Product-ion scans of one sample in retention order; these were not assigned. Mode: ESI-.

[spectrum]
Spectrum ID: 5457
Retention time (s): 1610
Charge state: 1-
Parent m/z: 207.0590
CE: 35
Peak	质荷比	相对强度 [%]
1	74.0696	42
2	134.1803	3
3	161.0534	41
4	163.1381	5
5	173.0597	100
6	189.0555	11

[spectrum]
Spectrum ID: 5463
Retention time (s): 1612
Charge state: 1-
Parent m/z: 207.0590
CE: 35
Peak	质荷比	相对强度 [%]
1	73.9467	39
2	134.1250	2
3	161.0902	49
4	163.0079	14
5	173.1566	100
6	189.0116	13

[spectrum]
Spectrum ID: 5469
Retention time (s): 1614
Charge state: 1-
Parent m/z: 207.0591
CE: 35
Peak	质荷比	相对强度 [%]
1	74.0423	36
2	83.9678	3
3	161.0937	39
4	163.0496	6
5	164.0846	2
6	173.0519	100
7	179.1503	3
8	189.0848	10

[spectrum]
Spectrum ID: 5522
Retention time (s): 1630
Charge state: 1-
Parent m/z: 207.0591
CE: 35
Peak	质荷比	相对强度 [%]
1	71.9808	2
2	73.9672	33
3	161.0711	39
4	162.9925	8
5	164.0203	3
6	173.0119	100
7	189.1504	9

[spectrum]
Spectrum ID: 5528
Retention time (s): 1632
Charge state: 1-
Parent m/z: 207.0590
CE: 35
Peak	质荷比	相对强度 [%]
1	73.9752	37
2	83.9868	2
3	161.1030	31
4	163.1100	11
5	173.0536	100
6	189.0772	7

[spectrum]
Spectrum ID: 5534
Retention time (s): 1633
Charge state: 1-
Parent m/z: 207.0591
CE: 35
Peak	质荷比	相对强度 [%]
1	74.0292	41
2	84.0353	4
3	161.1075	45
4	163.0917	6
5	173.1018	100
6	189.1975	10

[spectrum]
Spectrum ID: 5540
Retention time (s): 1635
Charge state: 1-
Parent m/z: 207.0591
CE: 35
Peak	质荷比	相对强度 [%]
1	73.9821	30
2	84.0847	4
3	134.1459	4
4	161.1141	53
5	163.0249	9
6	173.1453	100
7	179.0825	2
8	189.0364	12

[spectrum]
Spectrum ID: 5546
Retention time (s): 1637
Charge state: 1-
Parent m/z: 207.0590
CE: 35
Peak	质荷比	相对强度 [%]
1	74.0314	47
2	84.0608	2
3	134.1664	3
4	161.0802	35
5	163.0536	8
6	173.1349	100
7	189.1679	9

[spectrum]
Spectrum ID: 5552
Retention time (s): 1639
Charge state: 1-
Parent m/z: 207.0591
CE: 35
Peak	质荷比	相对强度 [%]
1	73.9863	43
2	84.0650	2
3	134.1251	2
4	161.0999	38
5	163.0236	5
6	173.0642	100
7	189.1008	9

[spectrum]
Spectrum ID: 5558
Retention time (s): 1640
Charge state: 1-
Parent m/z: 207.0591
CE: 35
Peak	质荷比	相对强度 [%]
1	74.0445	39
2	161.0841	34
3	163.0917	7
4	173.1472	100
5	189.1214	9

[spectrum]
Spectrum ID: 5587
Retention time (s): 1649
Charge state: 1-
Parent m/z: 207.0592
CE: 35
Peak	质荷比	相对强度 [%]
1	74.0115	38
2	134.0685	4
3	161.0922	38
4	163.1315	6
5	173.0252	100
6	189.1871	6

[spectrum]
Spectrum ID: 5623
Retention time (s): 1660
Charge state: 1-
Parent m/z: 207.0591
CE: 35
Peak	质荷比	相对强度 [%]
1	73.9791	37
2	83.9793	5
3	161.0396	48
4	162.9819	9
5	173.1400	100
6	189.1218	8

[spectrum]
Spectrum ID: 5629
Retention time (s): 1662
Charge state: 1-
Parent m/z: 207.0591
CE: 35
Peak	质荷比	相对强度 [%]
1	74.0597	30
2	134.1273	4
3	161.0600	40
4	163.0748	7
5	173.1557	100
6	189.0230	8

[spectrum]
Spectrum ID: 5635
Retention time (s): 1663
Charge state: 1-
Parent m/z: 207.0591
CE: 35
Peak	质荷比	相对强度 [%]
1	74.0355	36
2	84.0012	4
3	134.0451	3
4	161.0833	41
5	163.0329	7
6	173.1213	100
7	189.1174	14

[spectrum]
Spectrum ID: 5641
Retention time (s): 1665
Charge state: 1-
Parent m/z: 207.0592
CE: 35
Peak	质荷比	相对强度 [%]
1	74.0013	36
2	161.0975	35
3	162.9963	5
4	173.1355	100
5	189.0812	6

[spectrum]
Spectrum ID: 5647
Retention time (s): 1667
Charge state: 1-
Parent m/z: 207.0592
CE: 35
Peak	质荷比	相对强度 [%]
1	73.9720	37
2	161.0538	36
3	163.0456	10
4	173.0929	100
5	189.1049	8

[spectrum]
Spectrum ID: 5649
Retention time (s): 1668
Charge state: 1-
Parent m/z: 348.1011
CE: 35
Peak	质荷比	相对强度 [%]
1	207.0366	100
2	304.1248	77

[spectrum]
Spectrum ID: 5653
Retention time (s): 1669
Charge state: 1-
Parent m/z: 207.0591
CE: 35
Peak	质荷比	相对强度 [%]
1	74.0498	39
2	83.9969	2
3	134.1298	3
4	161.0934	39
5	163.0795	9
6	164.0941	2
7	173.1112	100
8	189.1111	8

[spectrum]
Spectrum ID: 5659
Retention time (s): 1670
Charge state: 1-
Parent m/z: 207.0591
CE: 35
Peak	质荷比	相对强度 [%]
1	74.1059	38
2	134.0555	5
3	161.0497	54
4	163.0892	10
5	173.0472	100
6	189.1259	9

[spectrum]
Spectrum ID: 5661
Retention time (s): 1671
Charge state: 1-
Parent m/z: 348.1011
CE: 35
Peak	质荷比	相对强度 [%]
1	207.1054	100
2	304.1221	81

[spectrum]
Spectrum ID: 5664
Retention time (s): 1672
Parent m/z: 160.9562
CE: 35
Peak	质荷比	相对强度 [%]
1	56.9388	2
2	59.0913	3
3	74.9745	4
4	82.9150	3
5	85.0548	19
6	89.0954	11
7	96.9758	16
8	99.0665	8
9	101.0206	7
10	113.0964	11
11	117.0289	6
12	124.9260	100
13	131.0699	42
14	132.9940	4

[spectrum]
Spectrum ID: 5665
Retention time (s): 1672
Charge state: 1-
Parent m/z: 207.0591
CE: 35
Peak	质荷比	相对强度 [%]
1	74.0960	39
2	134.1415	2
3	161.0291	32
4	163.0087	7
5	173.1622	100
6	189.0126	11

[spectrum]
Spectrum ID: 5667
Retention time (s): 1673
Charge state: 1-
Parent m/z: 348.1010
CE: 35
Peak	质荷比	相对强度 [%]
1	207.0291	100
2	304.1266	81

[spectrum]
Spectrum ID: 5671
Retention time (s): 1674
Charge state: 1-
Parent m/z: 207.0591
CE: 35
Peak	质荷比	相对强度 [%]
1	74.0599	41
2	134.0772	2
3	161.0100	41
4	163.0485	9
5	173.1315	100
6	189.1398	9

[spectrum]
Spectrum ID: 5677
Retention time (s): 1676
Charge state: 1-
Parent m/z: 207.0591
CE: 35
Peak	质荷比	相对强度 [%]
1	72.0352	2
2	74.0482	44
3	134.1586	3
4	161.0792	51
5	162.9527	9
6	173.0507	100
7	189.0784	6

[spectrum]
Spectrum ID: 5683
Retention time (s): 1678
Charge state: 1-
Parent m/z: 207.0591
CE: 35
Peak	质荷比	相对强度 [%]
1	72.0515	2
2	73.9541	39
3	161.1230	40
4	163.0316	7
5	173.0630	100
6	189.0921	9

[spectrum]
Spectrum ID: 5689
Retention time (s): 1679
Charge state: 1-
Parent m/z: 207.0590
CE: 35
Peak	质荷比	相对强度 [%]
1	74.0276	43
2	134.1177	3
3	161.0759	35
4	163.0327	6
5	173.1459	100
6	189.0577	8

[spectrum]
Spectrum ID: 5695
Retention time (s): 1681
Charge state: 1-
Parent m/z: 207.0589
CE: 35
Peak	质荷比	相对强度 [%]
1	73.9755	40
2	161.0960	34
3	163.0506	6
4	173.1391	100
5	189.1034	10

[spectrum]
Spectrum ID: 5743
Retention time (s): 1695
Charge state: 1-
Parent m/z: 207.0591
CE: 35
Peak	质荷比	相对强度 [%]
1	72.0566	4
2	73.9863	32
3	134.0766	3
4	161.0539	46
5	163.0918	6
6	173.1016	100
7	189.0078	7

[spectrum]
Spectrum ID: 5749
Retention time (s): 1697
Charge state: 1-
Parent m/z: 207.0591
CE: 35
Peak	质荷比	相对强度 [%]
1	74.0684	39
2	134.0838	2
3	161.1199	34
4	163.0322	7
5	173.0450	100
6	189.1454	10

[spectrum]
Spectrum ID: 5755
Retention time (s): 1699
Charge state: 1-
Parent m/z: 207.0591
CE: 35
Peak	质荷比	相对强度 [%]
1	73.9514	48
2	83.9140	4
3	160.9965	34
4	163.0345	3
5	164.0050	2
6	173.1222	100
7	189.0316	7

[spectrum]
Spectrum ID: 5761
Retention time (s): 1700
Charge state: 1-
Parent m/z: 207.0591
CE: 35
Peak	质荷比	相对强度 [%]
1	74.0697	28
2	160.9706	45
3	163.0222	5
4	173.0633	100
5	189.0735	8

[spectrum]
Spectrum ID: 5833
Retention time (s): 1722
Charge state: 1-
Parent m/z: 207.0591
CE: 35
Peak	质荷比	相对强度 [%]
1	71.9741	2
2	74.0700	45
3	134.1226	3
4	161.1016	36
5	163.0143	7
6	173.1217	100
7	189.1966	12

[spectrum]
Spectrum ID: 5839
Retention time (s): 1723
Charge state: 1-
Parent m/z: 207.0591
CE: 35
Peak	质荷比	相对强度 [%]
1	74.0258	37
2	161.0927	38
3	163.1038	6
4	173.1579	100
5	189.0339	9

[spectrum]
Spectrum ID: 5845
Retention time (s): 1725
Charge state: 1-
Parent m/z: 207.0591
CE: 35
Peak	质荷比	相对强度 [%]
1	74.0655	38
2	133.9932	3
3	161.1112	67
4	163.0150	11
5	173.0958	100
6	189.0213	8

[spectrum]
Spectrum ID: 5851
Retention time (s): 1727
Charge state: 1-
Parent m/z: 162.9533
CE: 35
Peak	质荷比	相对强度 [%]
1	74.9985	3
2	88.9609	3
3	119.1062	30
4	125.0113	76
5	126.9080	100
6	145.0170	4

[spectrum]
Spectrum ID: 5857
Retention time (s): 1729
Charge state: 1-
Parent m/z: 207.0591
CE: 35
Peak	质荷比	相对强度 [%]
1	74.0792	38
2	84.0987	3
3	161.0703	38
4	163.0527	8
5	173.0910	100
6	180.2060	2
7	188.9874	12

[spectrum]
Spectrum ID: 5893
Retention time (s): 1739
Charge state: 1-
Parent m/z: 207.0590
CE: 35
Peak	质荷比	相对强度 [%]
1	74.0899	42
2	84.0585	3
3	161.0930	42
4	163.0657	9
5	173.1200	100
6	189.0247	11

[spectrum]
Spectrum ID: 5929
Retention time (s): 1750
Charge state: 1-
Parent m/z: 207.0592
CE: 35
Peak	质荷比	相对强度 [%]
1	74.0572	33
2	161.0313	43
3	163.1341	2
4	173.0443	100
5	189.0332	9

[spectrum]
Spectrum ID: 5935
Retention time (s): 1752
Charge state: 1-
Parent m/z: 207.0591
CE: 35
Peak	质荷比	相对强度 [%]
1	74.0419	41
2	134.1768	3
3	160.9944	36
4	163.1136	5
5	164.0942	3
6	173.1348	100
7	189.1836	8

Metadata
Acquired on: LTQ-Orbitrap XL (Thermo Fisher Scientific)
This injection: a blank or control run
Title: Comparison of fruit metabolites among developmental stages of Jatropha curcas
